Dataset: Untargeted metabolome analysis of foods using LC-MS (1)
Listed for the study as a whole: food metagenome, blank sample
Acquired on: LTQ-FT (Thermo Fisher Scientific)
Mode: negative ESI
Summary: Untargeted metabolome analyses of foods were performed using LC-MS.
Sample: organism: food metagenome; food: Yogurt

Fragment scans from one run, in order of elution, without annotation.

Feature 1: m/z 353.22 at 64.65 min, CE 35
[337.276, 13]; [335.320, 100]; [317.219, 11]; [314.974, 4];
[309.168, 5]; [307.203, 10]; [182.912, 3]

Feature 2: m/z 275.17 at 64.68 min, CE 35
[259.177, 3]; [257.223, 100]

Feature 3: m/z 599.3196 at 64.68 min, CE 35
[584.236, 11]; [581.234, 46]; [575.869, 43]; [552.928, 57];
[518.096, 10]; [517.080, 9]; [508.862, 16]; [503.489, 14];
[501.068, 22]; [469.230, 28]; [428.161, 10]; [427.397, 8];
[419.265, 100]; [409.067, 44]; [315.250, 97]; [281.259, 19];
[241.010, 89]; [221.823, 12]

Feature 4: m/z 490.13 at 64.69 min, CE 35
[472.865, 5]; [472.055, 4]; [459.301, 4]; [454.261, 100];
[452.882, 4]; [452.051, 5]; [444.514, 3]; [443.199, 4];
[417.300, 4]; [350.098, 3]

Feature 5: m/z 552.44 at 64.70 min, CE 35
[543.398, 13]; [534.714, 27]; [533.200, 46]; [525.311, 14];
[519.853, 43]; [518.515, 10]; [515.923, 66]; [514.601, 22];
[505.980, 10]; [456.373, 100]; [450.916, 23]; [428.411, 9];
[405.216, 19]; [379.399, 24]; [345.920, 16]; [221.862, 59];
[203.773, 32]; [160.807, 11]

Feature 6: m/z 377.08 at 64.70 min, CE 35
[358.928, 99]; [358.234, 21]; [348.664, 15]; [343.285, 8];
[341.153, 53]; [339.318, 8]; [332.861, 20]; [330.987, 100];
[321.222, 22]; [318.694, 25]; [313.997, 9]; [309.117, 11];
[297.293, 10]; [287.991, 11]; [277.157, 10]; [269.114, 9];
[179.029, 44]; [161.008, 52]

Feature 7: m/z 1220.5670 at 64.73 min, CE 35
[1202.664, 7]; [1182.048, 27]; [1176.510, 19]; [1158.707, 7];
[1136.494, 13]; [929.683, 39]; [913.451, 100]; [596.899, 23];
[552.615, 14]

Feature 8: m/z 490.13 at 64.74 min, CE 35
[472.112, 8]; [459.470, 3]; [455.425, 3]; [454.183, 100];
[444.229, 6]; [443.356, 4]; [401.880, 5]; [394.055, 3]

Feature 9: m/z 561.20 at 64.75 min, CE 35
[543.388, 34]; [542.388, 9]; [534.730, 15]; [525.545, 64];
[523.320, 12]; [517.707, 16]; [515.339, 100]; [514.604, 27];
[499.299, 26]; [497.676, 28]; [487.246, 24]; [473.690, 14];
[469.046, 15]; [465.156, 22]; [356.099, 11]; [309.223, 11];
[189.087, 23]; [180.929, 10]

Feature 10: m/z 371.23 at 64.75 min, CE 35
[355.382, 7]; [353.248, 100]; [337.350, 4]; [335.253, 10];
[327.255, 4]; [325.204, 5]; [287.307, 3]; [259.299, 4];
[226.985, 4]

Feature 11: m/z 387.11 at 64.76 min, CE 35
[371.354, 18]; [369.278, 100]; [368.261, 13]; [345.206, 11];
[343.744, 7]; [343.124, 13]; [341.152, 55]; [329.316, 7];
[327.008, 15]; [325.397, 11]; [303.061, 13]; [297.166, 6];
[291.093, 4]; [282.155, 7]; [261.115, 7]; [213.212, 4];
[175.018, 4]; [161.101, 23]

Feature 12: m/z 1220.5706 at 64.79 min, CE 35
[1202.756, 15]; [1201.846, 14]; [1176.490, 82]; [1150.586, 25];
[1146.719, 44]; [929.448, 100]; [913.285, 53]; [645.334, 25];
[622.563, 6]

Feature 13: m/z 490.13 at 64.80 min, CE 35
[472.204, 3]; [471.529, 4]; [454.214, 100]; [446.686, 5];
[444.353, 3]; [443.387, 7]

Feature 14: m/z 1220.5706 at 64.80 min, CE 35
[1177.882, 5]; [1176.732, 41]; [1058.419, 3]; [930.576, 23];
[929.650, 100]; [914.801, 17]; [913.456, 22]; [597.062, 22];
[553.458, 22]; [478.847, 4]

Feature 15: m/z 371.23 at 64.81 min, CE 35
[353.288, 100]; [341.167, 4]; [337.229, 5]; [336.151, 9];
[335.206, 11]; [327.208, 3]; [325.175, 5]; [311.186, 4];
[299.255, 11]; [284.271, 3]; [283.144, 3]; [267.139, 3]

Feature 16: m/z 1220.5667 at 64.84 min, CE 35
[1160.268, 4]; [1089.471, 15]; [1028.668, 12]; [929.567, 100];
[913.790, 12]; [597.136, 28]; [553.490, 6]

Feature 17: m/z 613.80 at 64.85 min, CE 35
[596.588, 24]; [595.847, 100]; [567.971, 40]; [567.008, 62];
[545.070, 20]; [539.279, 63]; [529.373, 81]; [526.038, 12];
[525.368, 29]; [518.108, 59]; [517.069, 57]; [512.938, 13];
[499.060, 30]; [471.092, 43]; [406.126, 23]; [401.652, 25];
[373.179, 41]; [239.213, 19]

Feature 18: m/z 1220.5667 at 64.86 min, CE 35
[1176.629, 23]; [929.943, 100]; [929.134, 72]; [898.090, 10];
[885.356, 14]; [598.313, 10]; [597.248, 81]; [553.373, 46]

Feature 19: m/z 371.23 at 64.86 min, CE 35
[353.229, 100]; [335.075, 15]; [327.208, 11]; [324.814, 10];
[311.129, 8]; [300.899, 6]; [287.039, 4]

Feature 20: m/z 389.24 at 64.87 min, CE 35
[371.947, 31]; [371.288, 100]; [353.170, 38]; [345.691, 11];
[344.890, 11]; [343.126, 51]; [339.352, 10]; [331.185, 13];
[327.313, 16]; [314.657, 14]; [310.236, 16]; [295.345, 23];
[294.207, 18]; [293.155, 12]; [289.206, 19]; [257.203, 14];
[166.914, 10]; [144.118, 15]

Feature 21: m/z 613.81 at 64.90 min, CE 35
[594.970, 100]; [591.134, 13]; [590.493, 15]; [576.004, 10];
[570.956, 8]; [569.952, 22]; [567.901, 14]; [552.629, 12];
[541.822, 36]; [539.297, 31]; [526.661, 12]; [525.972, 26];
[517.885, 10]; [517.245, 22]; [495.956, 11]; [479.065, 12];
[478.124, 10]; [247.007, 10]

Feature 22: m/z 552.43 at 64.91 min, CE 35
[536.983, 19]; [534.898, 63]; [533.983, 40]; [530.456, 19];
[516.103, 59]; [515.175, 17]; [514.234, 68]; [509.371, 24];
[507.114, 29]; [506.201, 40]; [503.776, 46]; [480.140, 33];
[456.108, 100]; [451.262, 14]; [440.524, 13]; [330.069, 17];
[221.899, 81]; [203.807, 43]

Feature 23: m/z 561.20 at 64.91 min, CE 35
[546.029, 59]; [543.205, 70]; [537.524, 78]; [525.505, 100];
[524.238, 48]; [522.869, 56]; [520.498, 37]; [515.331, 95];
[490.067, 38]; [489.252, 83]; [465.287, 40]; [445.273, 51];
[433.060, 39]; [408.427, 44]; [394.235, 30]; [361.159, 42];
[359.190, 35]; [296.196, 52]

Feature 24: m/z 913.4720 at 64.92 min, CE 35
[898.383, 17]; [895.200, 21]; [881.302, 63]; [875.762, 50];
[869.517, 7]; [857.811, 31]; [839.334, 30]; [823.474, 5];
[798.410, 12]; [775.051, 15]; [768.960, 13]; [290.162, 100]

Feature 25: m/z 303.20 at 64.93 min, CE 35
[285.307, 100]; [258.942, 3]

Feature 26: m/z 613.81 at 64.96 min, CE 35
[595.313, 42]; [593.103, 15]; [582.592, 11]; [578.236, 24];
[569.434, 35]; [567.873, 11]; [567.137, 100]; [550.480, 42];
[542.148, 18]; [525.130, 11]; [524.301, 17]; [513.370, 16];
[495.065, 15]; [493.391, 13]; [478.523, 16]; [477.424, 19];
[451.857, 20]; [275.983, 10]

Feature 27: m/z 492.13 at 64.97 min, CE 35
[473.833, 4]; [456.271, 100]; [455.323, 25]; [454.309, 40];
[449.006, 6]; [446.416, 10]; [445.407, 8]; [429.007, 4];
[408.182, 3]; [404.040, 8]; [401.229, 4]; [308.049, 6]

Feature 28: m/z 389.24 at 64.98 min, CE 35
[373.211, 10]; [371.282, 100]; [370.337, 23]; [361.729, 9];
[360.104, 6]; [355.134, 6]; [353.311, 25]; [347.048, 21];
[345.242, 9]; [343.263, 28]; [330.732, 5]; [303.270, 6];
[301.303, 5]; [299.156, 9]; [287.266, 8]; [261.069, 6];
[219.156, 11]; [205.064, 7]

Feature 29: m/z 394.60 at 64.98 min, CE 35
[377.142, 57]; [376.458, 35]; [375.409, 46]; [374.052, 31];
[366.314, 27]; [365.213, 32]; [358.177, 67]; [356.241, 27];
[351.862, 31]; [351.149, 100]; [350.062, 54]; [349.173, 61];
[347.082, 38]; [333.095, 26]; [327.179, 28]; [325.990, 58];
[321.981, 46]; [162.933, 39]

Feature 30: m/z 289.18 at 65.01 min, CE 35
[273.287, 3]; [271.182, 100]

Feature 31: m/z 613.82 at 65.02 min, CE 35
[598.045, 17]; [595.261, 16]; [594.576, 13]; [584.339, 19];
[577.498, 16]; [576.029, 5]; [567.149, 56]; [539.453, 12];
[535.489, 100]; [523.095, 47]; [521.308, 6]; [517.912, 23];
[505.653, 13]; [479.182, 25]; [478.448, 12]; [359.410, 24];
[245.968, 6]; [177.877, 6]

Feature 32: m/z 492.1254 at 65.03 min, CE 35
[477.138, 8]; [474.126, 5]; [456.362, 100]; [455.558, 20];
[454.282, 49]; [449.316, 8]; [447.680, 4]; [446.823, 5];
[420.288, 10]; [376.938, 7]; [360.972, 4]

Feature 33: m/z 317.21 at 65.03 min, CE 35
[299.236, 100]; [270.892, 4]; [238.157, 3]

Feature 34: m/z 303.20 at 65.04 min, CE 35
[287.183, 3]; [285.198, 100]; [267.226, 3]; [256.963, 4]

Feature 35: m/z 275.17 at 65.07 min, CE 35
[257.246, 100]

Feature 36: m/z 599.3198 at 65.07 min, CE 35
[581.589, 49]; [571.863, 16]; [553.479, 20]; [552.868, 29];
[550.803, 22]; [531.291, 10]; [511.784, 11]; [501.496, 15];
[498.238, 17]; [486.938, 9]; [468.223, 11]; [460.789, 16];
[419.346, 77]; [388.358, 11]; [315.027, 100]; [307.266, 14];
[241.095, 9]; [178.935, 9]

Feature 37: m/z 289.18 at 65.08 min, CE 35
[271.276, 100]

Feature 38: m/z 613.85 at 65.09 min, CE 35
[596.442, 19]; [595.371, 100]; [594.602, 39]; [585.297, 19];
[572.909, 67]; [569.982, 26]; [567.792, 27]; [566.855, 71];
[542.555, 21]; [536.290, 21]; [532.510, 23]; [513.346, 42];
[510.326, 27]; [499.140, 39]; [463.072, 18]; [429.024, 56];
[323.030, 24]; [285.337, 24]

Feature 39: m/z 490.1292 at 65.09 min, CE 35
[474.047, 18]; [456.313, 100]; [455.276, 21]; [454.144, 54];
[450.319, 3]; [449.325, 7]; [447.547, 5]; [446.106, 4];
[445.126, 22]; [423.326, 4]; [419.766, 4]; [415.045, 4];
[396.060, 3]; [345.197, 3]

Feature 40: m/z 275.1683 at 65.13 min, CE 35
[259.193, 4]; [257.141, 100]

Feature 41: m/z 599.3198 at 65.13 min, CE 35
[581.752, 31]; [580.981, 42]; [564.012, 17]; [563.276, 8];
[555.759, 24]; [552.992, 32]; [536.416, 15]; [526.119, 12];
[525.379, 16]; [515.255, 8]; [499.111, 10]; [485.813, 4];
[471.096, 13]; [445.345, 9]; [437.342, 11]; [419.268, 45];
[315.193, 100]; [241.085, 59]

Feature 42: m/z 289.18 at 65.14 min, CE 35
[271.205, 100]

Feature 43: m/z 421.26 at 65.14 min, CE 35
[405.120, 13]; [403.794, 33]; [386.302, 54]; [385.330, 100];
[377.273, 9]; [375.172, 56]; [357.398, 30]; [356.669, 10];
[347.131, 19]; [341.370, 41]; [339.404, 31]; [333.141, 14];
[300.916, 10]; [282.305, 12]; [204.930, 16]; [171.133, 9];
[163.136, 12]; [158.852, 10]

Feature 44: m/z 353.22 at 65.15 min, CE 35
[347.221, 3]; [337.293, 16]; [335.296, 100]; [333.143, 3];
[317.135, 14]; [311.242, 3]; [309.343, 6]; [307.104, 7];
[285.236, 3]; [283.343, 3]; [275.765, 4]; [263.108, 6];
[257.221, 5]

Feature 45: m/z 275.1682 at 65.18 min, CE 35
[257.220, 100]

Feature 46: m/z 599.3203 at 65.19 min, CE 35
[580.928, 31]; [580.149, 7]; [576.018, 9]; [556.076, 6];
[555.409, 7]; [554.083, 11]; [553.032, 30]; [461.549, 6];
[437.258, 11]; [419.138, 60]; [387.301, 6]; [339.375, 9];
[315.072, 60]; [297.300, 7]; [283.343, 100]; [270.054, 8];
[241.038, 54]; [223.200, 10]

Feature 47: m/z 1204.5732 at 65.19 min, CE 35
[1187.316, 6]; [1182.699, 27]; [1181.948, 10]; [1172.522, 4];
[1160.728, 45]; [1120.771, 5]; [1094.112, 9]; [1066.779, 4];
[913.521, 100]; [869.383, 8]; [777.766, 40]; [581.269, 46]

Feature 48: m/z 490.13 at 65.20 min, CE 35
[455.356, 5]; [454.247, 100]

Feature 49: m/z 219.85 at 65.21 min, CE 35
[205.013, 4]; [199.796, 4]; [191.806, 4]; [184.128, 6];
[182.983, 8]; [173.919, 12]; [173.000, 100]; [158.976, 18];
[151.063, 8]; [147.890, 6]; [147.038, 12]; [83.045, 7]

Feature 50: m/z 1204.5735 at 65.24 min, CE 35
[1184.781, 5]; [1181.775, 5]; [1173.071, 18]; [1160.802, 9];
[1046.329, 3]; [1044.954, 6]; [940.161, 7]; [913.419, 100];
[581.380, 27]

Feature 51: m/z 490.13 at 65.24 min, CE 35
[471.237, 4]; [454.277, 100]; [446.028, 3]; [444.704, 5];
[444.007, 8]; [443.316, 8]

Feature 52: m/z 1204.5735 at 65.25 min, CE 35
[1187.380, 4]; [1186.178, 32]; [1160.555, 36]; [1145.098, 5];
[1108.077, 4]; [914.356, 76]; [913.420, 100]; [581.328, 19];
[580.544, 7]; [511.524, 3]

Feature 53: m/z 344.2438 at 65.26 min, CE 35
[341.102, 8]; [332.196, 17]; [329.282, 14]; [327.098, 36];
[326.146, 100]; [307.350, 7]; [301.111, 35]; [300.276, 37];
[299.030, 30]; [298.267, 19]; [282.214, 8]; [276.284, 20];
[263.085, 18]; [239.241, 7]; [232.049, 25]; [186.966, 9];
[184.142, 10]; [152.925, 7]

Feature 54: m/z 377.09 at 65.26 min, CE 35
[359.213, 70]; [358.294, 70]; [357.343, 15]; [349.331, 21];
[344.376, 25]; [342.088, 37]; [339.796, 19]; [337.229, 15];
[333.007, 100]; [331.134, 32]; [319.006, 20]; [295.286, 13];
[281.136, 16]; [259.869, 11]; [238.916, 10]; [218.977, 10];
[179.107, 43]; [160.902, 35]

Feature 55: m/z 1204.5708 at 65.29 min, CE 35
[1186.645, 5]; [1185.713, 7]; [1182.807, 4]; [1182.195, 31];
[1163.252, 14]; [1121.864, 16]; [913.499, 100]; [581.104, 52];
[511.550, 8]

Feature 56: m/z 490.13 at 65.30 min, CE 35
[454.195, 100]; [452.217, 8]; [444.792, 3]; [443.417, 8];
[405.775, 4]; [393.924, 3]

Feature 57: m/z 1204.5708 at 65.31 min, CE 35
[1186.008, 22]; [1173.779, 4]; [1161.616, 4]; [1160.774, 4];
[1142.363, 9]; [1130.789, 3]; [922.651, 7]; [914.652, 30];
[913.562, 100]; [581.539, 19]

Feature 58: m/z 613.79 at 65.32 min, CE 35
[595.204, 63]; [578.519, 41]; [571.376, 46]; [567.374, 38];
[566.774, 100]; [556.731, 40]; [542.053, 21]; [539.123, 35];
[537.331, 42]; [519.538, 33]; [495.099, 100]; [471.303, 33];
[439.076, 55]; [424.322, 85]; [415.353, 31]; [365.357, 27];
[353.277, 21]; [191.947, 41]

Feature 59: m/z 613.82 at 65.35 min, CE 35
[595.612, 61]; [578.140, 61]; [575.819, 51]; [569.968, 39];
[568.165, 75]; [567.546, 81]; [561.466, 45]; [559.698, 63];
[553.189, 100]; [529.557, 93]; [526.308, 71]; [515.581, 53];
[484.747, 36]; [391.034, 44]; [294.321, 53]; [286.923, 37];
[279.077, 79]; [207.174, 52]

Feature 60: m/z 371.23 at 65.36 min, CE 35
[355.349, 4]; [353.229, 100]; [335.137, 8]; [327.195, 4];
[325.109, 4]; [201.038, 4]
